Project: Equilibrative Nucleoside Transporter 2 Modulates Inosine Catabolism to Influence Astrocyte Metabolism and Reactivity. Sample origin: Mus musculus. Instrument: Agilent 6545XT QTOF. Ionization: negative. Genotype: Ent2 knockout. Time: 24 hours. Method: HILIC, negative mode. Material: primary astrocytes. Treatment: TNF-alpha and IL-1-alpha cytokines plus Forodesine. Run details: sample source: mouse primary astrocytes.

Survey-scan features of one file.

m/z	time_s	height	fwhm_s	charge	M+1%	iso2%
69.0	8	3.1e2	10	-	-	-
73.0	10	3.4e2	4	-	-	-
78.9	17	2.9e2	7	-	-	-
66.0	17	2.6e2	5	-	-	-
117.0	18	3.5e2	22	-	-	-
80.9	21	3.1e2	9	-	-	-
283.3	22	2.8e2	4	-	-	-
73.0	29	3.5e2	15	-	-	-
80.9	31	2.7e2	2	-	-	-
99.0	32	3.6e2	12	-	-	-
78.9	34	3.1e2	5	-	-	-
117.0	35	2.9e2	3	-	-	-
283.3	39	3.2e2	4	-	-	-
80.9	39	3.1e2	5	-	-	-
69.0	41	3.4e2	14	-	-	-
99.0	46	3.5e2	7	-	-	-
283.3	47	2.7e2	4	-	-	-
568.9	53	3.2e2	2	-	-	-
121.0	65	3.3e2	6	-	-	-
171.1	83	3.5e2	5	-	-	-
217.0	91	3.3e2	16	-	-	-
205.0	92	3.1e2	5	-	-	-
255.2	98	3.4e2	14	-	-	-
269.0	98	3.0e2	6	-	-	-
243.1	106	3.6e2	6	-	-	-
134.9	125	3.5e2	7	-	-	-
162.8	128	3.0e2	7	-	-	-
160.8	130	3.1e2	7	-	-	-
134.9	130	3.4e2	7	-	-	-
268.1	133	3.0e2	8	-	-	-
150.0	136	3.6e2	4	-	-	-
127.0	146	3.4e2	5	-	-	-
153.0	148	3.3e2	5	-	-	-
127.0	148	3.4e2	2	-	-	-
201.0	150	3.6e2	19	-	-	-
144.0	153	3.4e2	2	-	-	-
257.9	158	2.6e2	5	-	-	-
59.0	163	3.5e2	2	-	-	-
287.0	163	3.3e2	13	-	-	-
73.0	166	3.1e2	6	-	-	-
255.2	169	3.5e2	18	-	-	-
173.0	175	3.6e2	7	-	-	-
157.0	176	3.4e2	7	-	-	-
287.0	181	3.2e2	10	-	-	-
202.0	187	3.5e2	7	-	-	-
255.2	188	3.5e2	8	-	-	-
206.0	188	3.0e2	3	-	-	-
197.0	193	3.2e2	6	-	-	-
788.8	200	3.4e2	14	-	-	-
690.8	200	3.3e2	10	-	-	-
1082.7	202	3.5e2	14	-	-	-
1255.7	208	3.0e2	4	-	-	-
1206.7	210	3.5e2	2	1	77	-
847.8	211	2.7e2	11	-	-	-
1206.7	214	3.3e2	3	-	-	-
1236.2	216	3.0e2	3	-	-	-
1238.7	217	3.6e2	12	-	-	-
1333.7	217	3.4e2	14	-	-	-
1256.7	217	2.9e2	12	-	-	-
1187.2	218	2.7e2	4	-	-	-
1284.7	218	3.4e2	12	-	-	-
1023.8	223	3.4e2	3	-	-	-
1122.8	223	3.0e2	4	-	-	-
1120.8	223	3.6e2	3	-	-	-
1018.0	227	3.6e2	2	-	-	-
1026.0	228	3.1e2	2	-	-	-
516.9	231	3.5e2	3	-	-	-
458.9	231	3.4e2	5	-	-	-
638.9	231	3.5e2	3	-	-	-
434.9	232	3.1e2	3	-	-	-
156.0	234	3.6e2	3	-	-	-
115.0	234	3.2e2	6	-	-	-
308.1	244	3.4e2	4	-	-	-
115.0	248	2.4e2	3	-	-	-
153.0	248	3.3e2	2	-	-	-
197.0	248	3.2e2	5	-	-	-
201.0	248	2.9e2	3	-	-	-
161.0	250	3.2e2	4	-	-	-
421.1	255	2.7e2	2	-	-	-
195.1	256	3.3e2	6	-	-	-
173.0	257	3.1e2	5	-	-	-
236.9	258	3.3e2	6	-	-	-
154.9	258	3.2e2	11	-	-	-
97.0	262	3.1e2	4	-	-	-
318.1	262	2.9e2	2	-	-	-
173.0	268	2.9e2	3	-	-	-
272.1	269	2.8e2	2	-	-	-
146.0	269	3.3e2	4	-	-	-
391.0	271	3.6e2	2	-	-	-
100.0	271	3.2e2	3	-	-	-
114.0	278	2.6e2	2	-	-	-
181.1	282	3.5e2	3	-	-	-
110.1	282	3.6e2	5	-	-	-
97.0	282	2.3e2	4	-	-	-
217.0	296	3.6e2	17	-	-	-
97.0	296	3.1e2	3	-	-	-
61.0	311	3.0e2	3	-	-	-
221.1	315	3.0e2	2	-	-	-
338.9	327	3.0e2	2	-	-	-
181.0	328	2.8e2	2	-	-	-
80.0	332	2.7e2	3	-	-	-
254.9	336	3.1e2	3	-	-	-
57.0	339	3.4e2	3	-	-	-
165.0	351	3.5e2	6	-	-	-
259.0	351	3.1e2	2	-	-	-
155.0	351	3.5e2	13	-	-	-
373.0	352	2.7e2	3	-	-	-
641.9	356	3.6e2	3	-	-	-
88.0	360	3.2e2	8	-	-	-
173.0	363	3.0e2	9	-	-	-
123.9	370	3.1e2	5	-	-	-
403.0	370	3.6e2	2	-	-	-
667.1	371	3.5e2	3	-	-	-
520.9	371	3.6e2	3	-	-	-
232.9	378	3.2e2	4	-	-	-
116.9	386	3.2e2	5	-	-	-
80.9	387	3.2e2	8	-	-	-
175.0	389	3.4e2	4	-	-	-
164.0	389	2.7e2	4	-	-	-
234.0	398	3.3e2	20	-	-	-
217.0	402	2.6e2	5	-	-	-
179.0	403	3.2e2	9	-	-	-
80.9	404	3.5e2	10	-	-	-
80.9	412	2.9e2	2	-	-	-
116.9	413	2.8e2	6	-	-	-
157.0	428	3.2e2	4	-	-	-
116.9	439	3.3e2	22	-	-	-
257.0	440	3.4e2	7	-	-	-
257.0	448	2.9e2	7	-	-	-
80.9	453	3.5e2	11	-	-	-
167.0	458	3.5e2	10	-	-	-
116.9	461	3.5e2	8	-	-	-
80.9	475	3.3e2	17	-	-	-
116.9	477	3.1e2	10	-	-	-
221.0	479	2.9e2	6	-	-	-
417.1	491	2.9e2	4	-	-	-
303.5	495	2.7e2	4	-	-	-
120.0	496	2.6e2	5	-	-	-
417.1	501	3.1e2	7	-	-	-
260.1	511	3.2e2	3	-	-	-
120.0	511	3.3e2	3	-	-	-
426.1	513	2.9e2	6	-	-	-
436.1	515	3.2e2	15	-	-	-
66.0	515	2.8e2	8	-	-	-
80.9	519	3.0e2	5	-	-	-
426.1	519	2.9e2	4	-	-	-
198.0	523	2.8e2	6	-	-	-
120.0	524	3.1e2	4	-	-	-
336.9	524	3.5e2	14	-	-	-
80.9	525	3.5e2	4	-	-	-
234.9	528	3.0e2	4	-	-	-
116.9	532	2.7e2	4	-	-	-
221.0	534	2.9e2	9	-	-	-
120.0	536	2.8e2	10	-	-	-
66.0	543	3.3e2	4	-	-	-
116.9	543	2.8e2	7	-	-	-
198.0	545	2.6e2	4	-	-	-
120.0	545	2.5e2	4	-	-	-
234.9	547	3.6e2	29	-	-	-
417.1	547	2.8e2	5	-	-	-
463.1	548	3.1e2	3	-	-	-
221.0	549	3.2e2	6	-	-	-
477.7	549	3.5e2	3	-	-	-
83.0	552	2.9e2	9	-	-	-
252.0	554	2.9e2	3	-	-	-
80.9	554	2.9e2	5	-	-	-
120.0	554	2.8e2	3	-	-	-
199.0	555	3.1e2	4	-	-	-
233.0	557	3.2e2	16	-	-	-
198.0	559	2.9e2	5	-	-	-
199.0	561	3.1e2	4	-	-	-
120.0	562	3.6e2	5	-	-	-
116.9	563	3.0e2	9	-	-	-
66.0	569	3.6e2	26	-	-	-
372.1	571	3.1e2	27	-	-	-
80.9	571	2.6e2	12	-	-	-
463.1	572	3.5e2	9	-	-	-
260.1	575	3.5e2	8	-	-	-
120.0	576	3.6e2	5	-	-	-
233.0	577	3.1e2	11	-	-	-
234.9	578	3.2e2	10	-	-	-
116.9	579	2.8e2	5	-	-	-
221.0	581	3.0e2	8	-	-	-
301.0	582	3.4e2	7	-	-	-
467.2	583	3.5e2	6	-	-	-
80.9	585	3.0e2	8	-	-	-
234.9	588	3.3e2	6	-	-	-
467.0	589	3.3e2	6	-	-	-
301.0	598	3.1e2	7	-	-	-
260.1	602	3.0e2	4	-	-	-
234.9	605	3.6e2	39	-	-	-
544.4	607	3.0e2	5	-	-	-
372.1	607	3.2e2	23	-	-	-
489.7	607	2.8e2	9	-	-	-
208.0	608	3.5e2	7	-	-	-
478.1	608	3.3e2	11	-	-	-
80.9	610	3.0e2	15	-	-	-
544.8	611	2.5e2	2	-	-	-
120.0	612	3.6e2	11	-	-	-
456.0	613	2.9e2	3	-	-	-
116.9	613	2.8e2	8	-	-	-
233.0	615	3.2e2	35	-	-	-
361.0	615	2.5e2	7	-	-	-
272.1	621	2.7e2	5	-	-	-
373.1	622	2.4e2	6	-	-	-
199.0	622	2.6e2	11	-	-	-
301.0	623	3.0e2	20	-	-	-
116.9	623	3.0e2	4	-	-	-
208.0	625	2.9e2	6	-	-	-
372.1	627	2.8e2	5	-	-	-
80.9	628	3.3e2	15	-	-	-
272.1	628	2.6e2	3	-	-	-
120.0	630	3.4e2	5	-	-	-
456.1	630	2.9e2	15	-	-	-
208.0	632	3.1e2	4	-	-	-
347.1	632	3.4e2	6	-	-	-
199.0	632	2.9e2	6	-	-	-
544.8	633	2.8e2	4	-	-	-
344.0	633	2.7e2	4	-	-	-
468.7	633	2.6e2	4	-	-	-
372.1	635	2.6e2	5	-	-	-
301.0	637	2.8e2	6	-	-	-
199.0	642	3.0e2	8	-	-	-
456.0	642	3.3e2	4	-	-	-
467.4	643	3.5e2	4	-	-	-
282.7	644	3.4e2	7	-	-	-
62.0	644	3.2e2	16	-	-	-
489.1	645	3.3e2	4	-	-	-
469.4	646	2.9e2	4	-	-	-
347.1	647	2.7e2	6	-	-	-
120.0	648	3.4e2	5	-	-	-
456.1	648	3.3e2	5	-	-	-
97.0	650	3.1e2	4	-	-	-
281.5	650	3.1e2	4	-	-	-
312.1	651	2.7e2	3	-	-	-
463.0	652	3.6e2	3	-	-	-
489.1	653	3.2e2	12	-	-	-
381.7	653	2.7e2	3	-	-	-
550.4	654	2.9e2	12	-	-	-
456.0	655	2.9e2	4	-	-	-
483.1	655	2.7e2	2	-	-	-
373.1	655	3.1e2	6	-	-	-
469.4	657	3.4e2	8	-	-	-
234.9	657	3.2e2	13	-	-	-
347.1	657	3.2e2	4	-	-	-
456.0	657	3.3e2	6	-	-	-
608.1	658	3.0e2	6	-	-	-
120.0	659	3.5e2	10	-	-	-
80.9	659	3.5e2	14	-	-	-
360.9	662	2.9e2	4	-	-	-
234.9	665	3.6e2	9	-	-	-
301.0	666	3.2e2	26	-	-	-
456.0	666	2.9e2	6	-	-	-
623.1	666	2.5e2	3	-	-	-
85.0	666	3.6e2	12	-	-	-
62.0	666	3.1e2	7	-	-	-
312.1	666	2.9e2	3	-	-	-
221.0	667	2.4e2	5	-	-	-
456.1	667	3.3e2	5	-	-	-
608.1	668	3.0e2	7	-	-	-
282.7	668	2.8e2	6	-	-	-
361.0	671	2.8e2	2	-	-	-
426.6	672	2.8e2	5	-	-	-
460.1	674	3.6e2	8	-	-	-
445.1	675	3.5e2	5	-	-	-
80.9	675	3.3e2	4	-	-	-
381.7	675	3.1e2	3	-	-	-
282.7	676	2.7e2	2	-	-	-
329.1	676	2.9e2	2	-	-	-
301.0	677	3.5e2	9	-	-	-
338.1	677	2.6e2	3	-	-	-
451.9	677	2.9e2	4	-	-	-
463.4	678	3.3e2	8	-	-	-
495.1	678	2.8e2	3	-	-	-
426.6	678	2.6e2	2	-	-	-
471.4	679	2.9e2	18	-	-	-
199.0	679	2.9e2	4	-	-	-
62.0	679	3.0e2	5	-	-	-
416.6	680	2.5e2	3	-	-	-
234.9	681	3.6e2	15	-	-	-
111.0	681	3.2e2	5	-	-	-
456.3	681	3.1e2	4	-	-	-
462.6	681	3.6e2	13	-	-	-
471.2	681	3.0e2	5	-	-	-
477.4	682	3.4e2	6	-	-	-
475.0	682	3.1e2	2	-	-	-
423.1	682	2.9e2	2	-	-	-
425.6	683	2.9e2	6	-	-	-
434.1	684	3.0e2	6	-	-	-
396.1	685	3.2e2	6	-	-	-
484.4	686	3.0e2	3	-	-	-
471.6	686	3.1e2	4	-	-	-
474.8	686	3.0e2	9	-	-	-
176.9	687	3.1e2	7	-	-	-
544.1	687	3.2e2	13	-	-	-
495.1	688	3.5e2	3	-	-	-
516.6	688	3.4e2	4	-	-	-
434.1	688	3.2e2	4	-	-	-
451.9	688	2.8e2	4	-	-	-
345.0	690	3.1e2	3	-	-	-
329.1	690	3.1e2	12	-	-	-
411.1	691	3.3e2	9	-	-	-
391.1	691	3.4e2	10	-	-	-
416.6	691	2.8e2	2	-	-	-
396.1	692	3.2e2	14	-	-	-
451.8	693	3.3e2	8	-	-	-
622.8	693	3.2e2	9	-	-	-
512.6	693	2.6e2	3	-	-	-
425.6	693	2.9e2	3	-	-	-
516.6	693	2.7e2	5	-	-	-
373.1	695	3.4e2	27	-	-	-
307.5	695	2.8e2	5	-	-	-
416.6	696	2.9e2	4	-	-	-
457.1	698	3.0e2	3	-	-	-
622.8	698	2.9e2	4	-	-	-
352.4	698	3.2e2	8	-	-	-
617.5	698	3.0e2	17	-	-	-
512.7	699	3.0e2	6	-	-	-
396.4	700	3.1e2	6	-	-	-
623.4	700	3.0e2	5	-	-	-
434.1	701	3.1e2	4	-	-	-
353.2	701	2.8e2	5	-	-	-
62.0	702	2.9e2	5	-	-	-
456.3	703	3.4e2	22	-	-	-
445.0	704	3.0e2	4	-	-	-
382.1	706	3.4e2	4	-	-	-
454.1	708	2.9e2	3	-	-	-
347.1	708	3.0e2	14	-	-	-
544.1	709	3.5e2	17	-	-	-
451.9	709	3.1e2	11	-	-	-
233.0	710	3.0e2	5	-	-	-
475.1	711	2.7e2	6	-	-	-
623.4	712	3.0e2	10	-	-	-
471.6	713	3.2e2	4	-	-	-
373.1	713	3.1e2	4	-	-	-
87.0	713	2.7e2	5	-	-	-
550.8	713	3.3e2	3	-	-	-
469.4	714	3.3e2	10	-	-	-
281.1	715	2.8e2	5	-	-	-
544.1	715	3.1e2	5	-	-	-
545.1	716	3.2e2	3	-	-	-
62.0	718	3.0e2	5	-	-	-
175.0	721	2.5e2	7	-	-	-
622.8	721	3.0e2	3	-	-	-
471.6	722	3.2e2	17	-	-	-
445.1	722	3.0e2	5	-	-	-
550.4	723	3.5e2	4	-	-	-
155.9	724	3.3e2	12	-	-	-
78.9	726	3.3e2	20	-	-	-
456.2	726	3.3e2	10	-	-	-
469.4	728	3.2e2	2	-	-	-
347.1	729	2.7e2	7	-	-	-
463.4	730	3.4e2	12	-	-	-
617.4	731	3.5e2	6	-	-	-
232.9	734	3.1e2	5	-	-	-
489.1	735	3.3e2	4	-	-	-
451.8	735	2.8e2	7	-	-	-
484.4	737	2.8e2	5	-	-	-
544.8	737	3.5e2	4	-	-	-
78.9	738	3.6e2	5	-	-	-
73.0	739	2.7e2	2	-	-	-
456.1	741	3.1e2	7	-	-	-
477.4	742	2.8e2	4	-	-	-
78.0	743	3.4e2	6	-	-	-
463.4	744	2.6e2	4	-	-	-
467.2	747	3.4e2	12	-	-	-
120.0	748	3.2e2	12	-	-	-
544.4	748	3.1e2	9	-	-	-
469.1	751	3.3e2	8	-	-	-
99.0	752	3.4e2	10	-	-	-
462.6	753	2.6e2	5	-	-	-
69.0	755	2.7e2	10	-	-	-
283.3	756	2.5e2	3	-	-	-
372.1	760	2.3e2	5	-	-	-
265.1	762	3.5e2	8	-	-	-
544.4	764	2.7e2	4	-	-	-
99.0	767	3.4e2	12	-	-	-
78.9	778	3.5e2	21	-	-	-
113.0	782	3.0e2	4	-	-	-
78.9	783	3.3e2	15	-	-	-
257.9	789	3.5e2	16	-	-	-
483.4	790	2.9e2	3	-	-	-
483.7	796	2.7e2	2	-	-	-
157.0	796	2.3e2	5	-	-	-
78.9	803	3.1e2	6	-	-	-
80.9	806	2.7e2	6	-	-	-
417.1	808	3.2e2	12	-	-	-
283.3	809	2.5e2	3	-	-	-
157.0	812	2.7e2	7	-	-	-
83.0	814	3.1e2	4	-	-	-
483.7	817	2.9e2	2	-	-	-
417.1	818	2.8e2	4	-	-	-
69.0	818	3.3e2	5	-	-	-
80.9	823	2.8e2	12	-	-	-
283.3	824	3.5e2	4	-	-	-
83.0	826	2.4e2	3	-	-	-
69.0	831	3.2e2	15	-	-	-
157.0	838	3.0e2	9	-	-	-
283.3	838	2.7e2	4	-	-	-
121.0	840	3.2e2	14	-	-	-
